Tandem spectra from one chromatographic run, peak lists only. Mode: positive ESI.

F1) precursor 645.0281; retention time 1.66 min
ions:
- [160.0779, 42]
- [178.9415, 62]
- [225.0578, 55]
- [371.0493, 53]
- [492.0703, 38]
- [541.8413, 57]
- [591.0760, 45]
- [595.1985, 34]
- [612.7812, 60]
- [614.9978, 100]

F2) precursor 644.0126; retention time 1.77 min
ions:
- [149.0564, 9]
- [163.0610, 9]
- [234.0544, 9]
- [332.9112, 9]
- [463.8592, 12]
- [480.9695, 10]
- [601.7991, 10]
- [602.0370, 12]
- [640.9991, 29]
- [644.0071, 100]

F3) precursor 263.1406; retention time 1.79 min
ions:
- [101.0059, 2]
- [101.0624, 3]
- [151.0116, 2]
- [200.1328, 3]
- [247.1797, 2]
- [261.1306, 100]
- [263.1396, 26]

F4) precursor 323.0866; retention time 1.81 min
ions:
- [145.0150, 9]
- [181.0379, 10]
- [189.0474, 11]
- [207.0597, 17]
- [233.0689, 9]
- [251.0797, 24]
- [277.0966, 100]
- [278.0998, 10]
- [295.1052, 15]
- [300.9607, 8]

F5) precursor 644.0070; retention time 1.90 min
ions:
- [172.1218, 10]
- [183.0392, 12]
- [265.0911, 12]
- [356.1636, 10]
- [363.9005, 11]
- [366.0863, 12]
- [378.9779, 11]
- [485.7041, 10]
- [491.4430, 14]
- [644.0073, 100]

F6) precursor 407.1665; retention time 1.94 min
ions:
- [89.0593, 57]
- [110.0793, 84]
- [133.0889, 100]
- [246.9954, 73]
- [257.1240, 73]
- [263.0861, 78]
- [268.0732, 65]
- [310.0524, 86]
- [320.0881, 63]
- [388.1338, 86]

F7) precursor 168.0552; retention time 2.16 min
ions:
- [84.9577, 8]
- [91.0280, 6]
- [125.9883, 9]
- [126.0420, 13]
- [132.0791, 6]
- [139.0506, 9]
- [148.0567, 10]
- [151.1144, 5]
- [155.0459, 12]
- [168.0546, 100]

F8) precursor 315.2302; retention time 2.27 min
ions:
- [102.0922, 12]
- [120.0730, 3]
- [123.1172, 7]
- [158.1174, 100]
- [159.1213, 9]
- [232.0576, 3]
- [232.1124, 4]
- [239.1207, 3]
- [253.1967, 3]
- [255.0635, 3]

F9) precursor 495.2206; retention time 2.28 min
ions:
- [125.0004, 22]
- [133.0833, 27]
- [177.0521, 16]
- [180.1000, 57]
- [245.1387, 22]
- [286.0977, 17]
- [375.1989, 52]
- [416.9553, 19]
- [493.0085, 17]
- [495.2236, 100]

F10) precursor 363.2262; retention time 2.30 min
ions:
- [207.0239, 6]
- [214.0903, 5]
- [251.0758, 9]
- [258.8989, 6]
- [290.0801, 7]
- [300.1598, 6]
- [345.1456, 5]
- [345.1680, 6]
- [346.1667, 10]
- [363.2245, 100]

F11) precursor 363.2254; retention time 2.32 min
ions:
- [215.1494, 8]
- [219.7458, 7]
- [225.0648, 8]
- [226.8252, 11]
- [253.1143, 7]
- [265.0493, 7]
- [283.1130, 8]
- [305.1565, 90]
- [318.1569, 10]
- [363.2276, 100]

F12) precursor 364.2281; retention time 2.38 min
ions:
- [92.0266, 9]
- [103.8973, 7]
- [190.0389, 12]
- [201.0583, 8]
- [237.0369, 7]
- [237.1472, 7]
- [262.0784, 7]
- [263.0660, 8]
- [305.1563, 50]
- [364.2282, 100]

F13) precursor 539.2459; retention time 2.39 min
ions:
- [133.0866, 83]
- [180.1018, 80]
- [234.1423, 67]
- [304.9669, 44]
- [363.2280, 93]
- [398.0692, 56]
- [419.2144, 100]
- [436.0511, 48]
- [439.2380, 48]
- [509.1723, 64]

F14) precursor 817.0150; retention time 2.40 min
ions:
- [221.0190, 9]
- [238.9855, 5]
- [240.9811, 5]
- [416.9943, 8]
- [417.9921, 9]
- [419.0036, 100]
- [420.0064, 15]
- [421.0012, 80]
- [422.0034, 11]
- [422.9976, 19]

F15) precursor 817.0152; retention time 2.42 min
ions:
- [221.0178, 7]
- [223.0165, 5]
- [238.9836, 7]
- [416.9958, 15]
- [417.9917, 5]
- [419.0043, 100]
- [420.0047, 15]
- [421.0011, 88]
- [422.0052, 13]
- [423.0010, 21]

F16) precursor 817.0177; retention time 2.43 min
ions:
- [221.0208, 8]
- [238.9836, 3]
- [240.9798, 4]
- [416.9919, 9]
- [417.9922, 7]
- [419.0039, 100]
- [420.0088, 15]
- [421.0037, 78]
- [422.0074, 5]
- [422.9989, 18]

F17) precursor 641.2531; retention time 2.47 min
ions:
- [89.0599, 26]
- [133.0850, 26]
- [134.0890, 2]
- [156.0121, 11]
- [177.1109, 8]
- [221.1402, 4]
- [271.0326, 15]
- [371.1786, 3]
- [371.2282, 100]
- [372.2323, 18]

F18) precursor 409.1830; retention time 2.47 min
ions:
- [349.1844, 10]
- [350.1871, 3]
- [407.1888, 100]
- [409.1854, 22]

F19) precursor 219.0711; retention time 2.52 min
ions:
- [139.0518, 14]
- [154.0630, 5]
- [155.0417, 5]
- [161.0647, 9]
- [168.0551, 20]
- [181.0599, 10]
- [190.0278, 4]
- [190.0694, 26]
- [207.0536, 4]
- [219.0723, 100]

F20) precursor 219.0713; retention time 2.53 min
ions:
- [117.0666, 9]
- [139.0506, 18]
- [146.0362, 8]
- [148.0553, 12]
- [152.0587, 9]
- [161.0645, 9]
- [168.0560, 15]
- [184.9959, 8]
- [190.0634, 25]
- [219.0704, 100]

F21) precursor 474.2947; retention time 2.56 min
ions:
- [89.0600, 5]
- [133.0846, 5]
- [134.0588, 9]
- [155.0680, 5]
- [225.1175, 4]
- [331.1585, 4]
- [333.1108, 4]
- [471.2124, 5]
- [472.2493, 6]
- [474.2946, 100]

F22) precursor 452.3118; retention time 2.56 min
ions:
- [152.1080, 46]
- [161.1320, 69]
- [190.1210, 28]
- [246.1844, 91]
- [407.1976, 23]
- [416.2878, 23]
- [417.2945, 20]
- [434.2985, 100]
- [435.3242, 22]
- [452.3141, 22]

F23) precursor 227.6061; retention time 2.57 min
ions:
- [139.0535, 17]
- [145.0169, 19]
- [161.0653, 57]
- [163.0288, 20]
- [181.0389, 13]
- [183.0784, 52]
- [189.0455, 19]
- [205.0918, 100]
- [207.0545, 58]
- [225.0639, 10]

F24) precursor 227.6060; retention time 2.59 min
ions:
- [139.0528, 21]
- [145.0198, 18]
- [161.0650, 48]
- [163.0268, 32]
- [181.0387, 16]
- [183.0789, 58]
- [189.0434, 19]
- [205.0922, 100]
- [207.0542, 42]
- [208.0558, 14]

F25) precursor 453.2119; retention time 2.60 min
ions:
- [393.2094, 13]
- [394.2130, 3]
- [451.2148, 100]
- [453.2141, 12]

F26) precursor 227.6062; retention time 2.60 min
ions:
- [121.1012, 26]
- [139.0525, 28]
- [145.0167, 18]
- [161.0657, 27]
- [163.0272, 23]
- [181.0397, 38]
- [183.0779, 50]
- [205.0910, 100]
- [207.0527, 45]
- [225.0654, 22]

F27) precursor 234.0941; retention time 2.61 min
ions:
- [100.9622, 5]
- [146.0415, 4]
- [148.0593, 10]
- [161.0643, 28]
- [181.0641, 6]
- [183.0776, 22]
- [195.0515, 4]
- [205.0910, 23]
- [207.0512, 7]
- [234.0953, 100]

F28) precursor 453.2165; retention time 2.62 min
ions:
- [393.2091, 12]
- [394.2116, 3]
- [451.2151, 100]
- [453.2133, 7]

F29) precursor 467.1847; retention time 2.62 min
ions:
- [349.1830, 5]
- [407.1895, 19]
- [408.1955, 3]
- [465.1938, 100]
- [467.1894, 12]

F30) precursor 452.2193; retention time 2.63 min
ions:
- [152.1044, 3]
- [161.1341, 4]
- [190.1214, 6]
- [246.1846, 5]
- [393.2098, 59]
- [394.2131, 9]
- [416.2862, 3]
- [434.2979, 5]
- [452.2193, 100]

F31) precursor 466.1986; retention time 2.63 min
ions:
- [349.1823, 19]
- [350.1872, 4]
- [407.1895, 95]
- [408.1936, 15]
- [409.1921, 3]
- [466.1976, 100]

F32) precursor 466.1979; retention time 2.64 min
ions:
- [349.1832, 20]
- [407.1895, 93]
- [408.1921, 13]
- [409.1944, 3]
- [466.1979, 100]

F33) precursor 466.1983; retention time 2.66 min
ions:
- [349.1833, 27]
- [350.1824, 3]
- [407.1907, 100]
- [408.1934, 14]
- [466.1983, 92]

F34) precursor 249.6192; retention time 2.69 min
ions:
- [145.0185, 13]
- [161.0652, 47]
- [163.0272, 27]
- [181.0383, 19]
- [183.0779, 24]
- [189.0427, 21]
- [205.0912, 27]
- [207.0553, 41]
- [227.1052, 100]
- [233.0692, 30]

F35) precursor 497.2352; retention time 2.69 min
ions:
- [123.1189, 1]
- [216.9158, 2]
- [247.0326, 1]
- [259.0854, 1]
- [261.1155, 1]
- [307.1708, 1]
- [437.2358, 3]
- [464.2176, 1]
- [495.2422, 21]
- [497.2363, 100]

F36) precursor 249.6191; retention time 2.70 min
ions:
- [145.0167, 12]
- [161.0653, 37]
- [163.0289, 24]
- [181.0392, 10]
- [183.0785, 20]
- [189.0450, 22]
- [205.0912, 33]
- [207.0542, 23]
- [227.1046, 100]
- [233.0702, 24]

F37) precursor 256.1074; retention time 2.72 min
ions:
- [139.0512, 7]
- [146.0436, 9]
- [161.0667, 23]
- [183.0793, 11]
- [205.0919, 27]
- [206.0958, 6]
- [227.1043, 10]
- [233.0693, 11]
- [251.0804, 8]
- [256.1083, 100]

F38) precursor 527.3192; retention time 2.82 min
ions:
- [525.2881, 100]
- [527.3190, 42]

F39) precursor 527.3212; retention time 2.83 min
ions:
- [103.0394, 3]
- [442.2685, 2]
- [525.2888, 87]
- [527.3203, 100]

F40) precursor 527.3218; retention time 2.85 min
ions:
- [103.0388, 9]
- [133.0839, 1]
- [147.0671, 2]
- [235.1199, 2]
- [442.2669, 2]
- [443.2716, 1]
- [485.2611, 1]
- [509.3102, 2]
- [525.2882, 42]
- [527.3201, 100]

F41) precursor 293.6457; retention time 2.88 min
ions:
- [145.0185, 24]
- [163.0276, 30]
- [174.0744, 23]
- [189.0441, 25]
- [207.0536, 42]
- [233.0708, 30]
- [249.1177, 32]
- [251.0800, 33]
- [271.1312, 100]
- [277.0955, 50]

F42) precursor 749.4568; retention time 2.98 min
ions:
- [664.4046, 3]
- [665.4102, 1]
- [729.4803, 1]
- [731.4458, 1]
- [749.4570, 100]

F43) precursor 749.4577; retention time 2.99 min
ions:
- [150.0913, 1]
- [232.1142, 1]
- [245.1260, 1]
- [356.1935, 1]
- [664.4029, 4]
- [665.4130, 1]
- [731.4531, 1]
- [747.4556, 1]
- [749.4577, 100]

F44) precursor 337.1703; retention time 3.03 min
ions:
- [89.0598, 20]
- [133.0855, 17]
- [144.0773, 10]
- [166.0912, 8]
- [177.1130, 6]
- [188.1011, 8]
- [251.0804, 9]
- [277.0957, 7]
- [315.1580, 14]
- [337.1707, 100]

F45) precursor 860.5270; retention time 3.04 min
ions:
- [690.4233, 1]
- [775.4764, 3]
- [776.4797, 1]
- [821.5296, 1]
- [822.5449, 1]
- [839.5354, 1]
- [839.5628, 1]
- [840.5489, 1]
- [858.5231, 1]
- [860.5259, 100]

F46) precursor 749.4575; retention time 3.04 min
ions:
- [150.0924, 1]
- [232.1202, 1]
- [664.4047, 3]
- [665.4104, 1]
- [711.4637, 1]
- [728.4759, 1]
- [729.4873, 1]
- [731.4449, 1]
- [749.4573, 100]

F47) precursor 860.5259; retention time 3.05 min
ions:
- [232.1205, 1]
- [261.1672, 1]
- [356.1959, 1]
- [757.4536, 1]
- [775.4773, 4]
- [776.4707, 2]
- [821.5414, 1]
- [839.5528, 1]
- [843.5189, 1]
- [860.5269, 100]

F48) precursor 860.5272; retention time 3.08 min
ions:
- [176.1062, 1]
- [202.1239, 1]
- [232.1195, 1]
- [775.4749, 3]
- [776.4749, 1]
- [821.5403, 1]
- [822.5464, 1]
- [839.5451, 2]
- [840.5372, 1]
- [860.5265, 100]

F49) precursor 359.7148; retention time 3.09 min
ions:
- [89.0598, 100]
- [133.0856, 74]
- [144.0776, 50]
- [166.0907, 49]
- [177.1127, 34]
- [188.1055, 35]
- [210.1164, 19]
- [221.1387, 13]
- [337.1707, 13]
- [351.2031, 30]

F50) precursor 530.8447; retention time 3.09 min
ions:
- [242.1526, 19]
- [255.1604, 17]
- [268.1670, 19]
- [309.2099, 43]
- [309.7102, 20]
- [310.6929, 16]
- [521.8396, 100]
- [522.3420, 76]
- [522.8428, 22]
- [530.8430, 13]

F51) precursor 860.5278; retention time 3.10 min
ions:
- [356.1964, 1]
- [775.4780, 3]
- [776.4832, 1]
- [821.5392, 1]
- [822.5354, 1]
- [839.5413, 1]
- [840.5510, 1]
- [842.5208, 1]
- [858.5118, 1]
- [860.5257, 100]

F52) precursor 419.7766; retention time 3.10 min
ions:
- [86.0596, 27]
- [176.1063, 10]
- [198.1391, 20]
- [241.1652, 9]
- [255.1605, 17]
- [283.1916, 9]
- [297.6884, 20]
- [368.2418, 9]
- [410.7719, 100]
- [411.2705, 32]

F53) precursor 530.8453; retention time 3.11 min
ions:
- [255.1611, 20]
- [268.1693, 16]
- [309.2098, 16]
- [310.6973, 12]
- [351.7341, 12]
- [479.3117, 12]
- [521.8398, 100]
- [522.3408, 64]
- [522.8425, 17]
- [530.8442, 11]

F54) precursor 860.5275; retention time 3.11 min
ions:
- [209.1288, 1]
- [775.4740, 2]
- [776.4712, 1]
- [777.4785, 1]
- [821.5331, 2]
- [839.5503, 2]
- [840.5536, 1]
- [858.5156, 1]
- [860.5250, 100]

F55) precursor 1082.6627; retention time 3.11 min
ions:
- [288.1790, 1]
- [494.2847, 1]
- [997.6193, 2]
- [998.6176, 1]
- [1043.6946, 1]
- [1044.6653, 1]
- [1061.6869, 2]
- [1062.6826, 2]
- [1079.4633, 1]
- [1082.6641, 100]

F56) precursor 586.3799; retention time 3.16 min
ions:
- [255.1590, 12]
- [310.6930, 10]
- [322.2145, 20]
- [323.7052, 15]
- [364.7420, 13]
- [534.8496, 12]
- [577.3752, 100]
- [577.8749, 68]
- [578.3772, 26]
- [586.3793, 19]

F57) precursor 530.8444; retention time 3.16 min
ions:
- [255.1597, 14]
- [268.1674, 12]
- [309.2069, 20]
- [309.7096, 12]
- [351.7347, 17]
- [479.3147, 12]
- [521.8404, 100]
- [522.3425, 74]
- [522.8455, 24]
- [530.8436, 15]

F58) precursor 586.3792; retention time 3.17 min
ions:
- [176.1078, 14]
- [255.1598, 16]
- [268.1695, 14]
- [322.2151, 29]
- [322.7180, 24]
- [323.7031, 21]
- [577.3744, 100]
- [577.8754, 89]
- [578.3743, 20]
- [586.3774, 28]

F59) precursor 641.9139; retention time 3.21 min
ions:
- [255.1604, 13]
- [268.1687, 14]
- [297.6880, 15]
- [310.6956, 16]
- [323.7035, 12]
- [377.7518, 24]
- [632.9097, 100]
- [633.4116, 92]
- [633.9127, 39]
- [641.9095, 34]

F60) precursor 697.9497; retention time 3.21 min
ions:
- [176.1075, 42]
- [235.1449, 34]
- [255.1606, 32]
- [297.6850, 22]
- [366.2271, 23]
- [433.2820, 26]
- [688.4438, 100]
- [688.9467, 90]
- [689.4444, 74]
- [697.9526, 69]

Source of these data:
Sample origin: Homo sapiens
Instrument: maXis impact HD
Study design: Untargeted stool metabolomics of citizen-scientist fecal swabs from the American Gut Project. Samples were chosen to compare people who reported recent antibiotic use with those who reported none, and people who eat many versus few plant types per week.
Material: stool (fecal swab)
Method: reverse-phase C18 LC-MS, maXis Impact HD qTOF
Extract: 90% ethanol-water
Study: American Gut Phase 1 - Metabolomics
